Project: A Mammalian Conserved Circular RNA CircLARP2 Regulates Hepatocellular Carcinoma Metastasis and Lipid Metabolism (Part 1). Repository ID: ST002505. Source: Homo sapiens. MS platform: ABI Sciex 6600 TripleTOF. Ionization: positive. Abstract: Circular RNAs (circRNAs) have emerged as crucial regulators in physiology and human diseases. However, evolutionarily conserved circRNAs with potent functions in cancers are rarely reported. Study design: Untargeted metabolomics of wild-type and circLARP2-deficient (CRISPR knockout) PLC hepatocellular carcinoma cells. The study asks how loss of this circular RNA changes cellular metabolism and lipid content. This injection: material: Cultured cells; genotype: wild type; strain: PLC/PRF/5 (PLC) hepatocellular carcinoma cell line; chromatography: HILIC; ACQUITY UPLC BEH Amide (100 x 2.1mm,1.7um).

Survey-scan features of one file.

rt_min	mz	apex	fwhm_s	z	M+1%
7.28	280.093	2.4e3	5	-	-
7.29	248.087	1.3e4	4	-	-
7.29	375.183	1.0e4	4	-	-
7.29	444.088	8.4e3	4	1	18
7.29	801.440	4.8e3	4	1	42
7.29	345.137	3.7e3	6	-	-
7.29	231.061	3.3e3	4	-	-
7.29	359.153	3.2e3	6	-	-
7.29	620.071	2.9e3	4	-	-
7.29	574.636	2.4e3	2	-	-
7.30	232.083	2.3e4	5	1	11
7.30	133.060	5.2e3	6	-	-
7.30	336.136	4.8e3	6	1	21
7.30	328.103	4.2e3	4	1	17
7.31	405.197	1.2e4	3	1	25
7.31	529.059	1.1e4	4	1	22
7.31	339.139	7.2e3	4	-	-
7.31	244.091	7.0e3	5	-	-
7.31	1068.109	2.9e3	5	1	54
7.31	511.048	2.6e3	5	-	-
7.31	939.642	2.3e3	3	2	59
7.32	249.053	2.1e4	33	-	-
7.32	610.242	1.3e4	6	-	-
7.32	303.135	6.2e3	5	1	24
7.32	503.182	4.9e3	5	1	23
7.32	300.106	4.0e3	5	-	-
7.32	245.078	3.5e3	6	-	-
7.32	385.168	3.4e3	9	-	-
7.34	422.033	2.3e4	5	1	12
7.34	625.112	2.2e4	5	1	22
7.34	261.035	8.4e3	4	-	-
7.34	646.039	4.9e3	8	1	32
7.34	325.043	4.4e3	5	-	-
7.34	572.064	4.2e3	4	1	26
7.34	222.094	4.0e3	5	-	-
7.34	357.053	3.0e3	6	-	-
7.34	137.632	2.6e3	3	-	-
7.34	920.139	2.5e3	3	2	64
7.35	336.074	2.2e4	6	1	30
7.35	98.059	1.6e4	5	1	8
7.35	97.027	1.5e4	5	-	-
7.35	1012.086	1.4e4	5	1	31
7.35	109.028	1.0e4	5	1	8
7.35	150.054	7.8e3	5	-	-
7.35	257.931	7.0e3	4	-	-
7.35	84.043	6.7e3	6	-	-
7.35	538.153	5.5e3	3	-	-
7.35	826.036	4.6e3	4	1	24
7.35	80.049	4.5e3	5	-	-
7.35	307.032	4.5e3	4	-	-
7.35	274.970	3.8e3	5	-	-
7.35	81.033	3.4e3	5	-	-
7.35	140.069	3.0e3	5	-	-
7.35	173.019	2.8e3	5	-	-
7.35	122.059	2.8e3	5	-	-
7.35	114.053	2.7e3	5	-	-
7.35	69.033	2.6e3	5	-	-
7.35	185.504	2.5e3	6	-	-
7.35	812.164	2.4e3	6	-	-
7.36	127.038	1.2e4	5	-	-
7.36	108.043	9.8e3	5	-	-
7.36	631.070	7.7e3	8	1	22
7.36	338.341	6.5e3	10	1	26
7.36	442.960	5.6e3	7	1	15
7.36	389.152	4.9e3	3	-	-
7.36	420.157	3.8e3	7	-	-
7.36	203.456	2.8e3	5	-	-
7.36	1034.071	2.6e3	6	-	-
7.36	1001.068	2.3e3	5	-	-
7.36	185.507	2.3e3	5	-	-
7.37	830.989	1.3e4	6	1	21
7.37	611.246	4.7e3	6	1	27
7.37	149.022	3.4e3	57	-	-
7.37	94.989	2.5e3	15	-	-
7.38	203.047	6.7e3	25	-	-
7.39	292.112	4.5e3	5	-	-
7.39	852.969	3.6e3	5	1	25
7.39	440.163	2.6e3	6	-	-
7.39	415.151	2.4e3	4	-	-
7.40	360.059	8.8e3	4	-	-
7.40	490.111	8.3e3	6	-	-
7.40	483.072	7.9e3	4	2	37
7.40	339.140	7.5e3	3	-	-
7.40	264.038	6.5e3	6	-	-
7.40	245.061	4.7e3	5	-	-
7.40	336.136	4.5e3	9	1	31
7.40	258.664	4.5e3	10	-	-
7.40	425.201	4.4e3	6	1	26
7.40	333.141	4.2e3	6	-	-
7.40	452.182	3.3e3	3	-	-
7.40	551.146	3.1e3	3	-	-
7.40	887.804	2.5e3	3	3	131
7.40	439.219	2.3e3	5	-	-
7.42	378.069	8.4e3	5	1	20
7.42	376.170	7.1e3	5	-	-
7.42	652.047	4.1e3	7	1	29
7.42	268.104	3.1e3	6	-	-
7.42	85.909	2.7e3	138	-	-
7.42	279.097	2.6e3	6	-	-
7.43	343.232	1.7e4	8	1	21
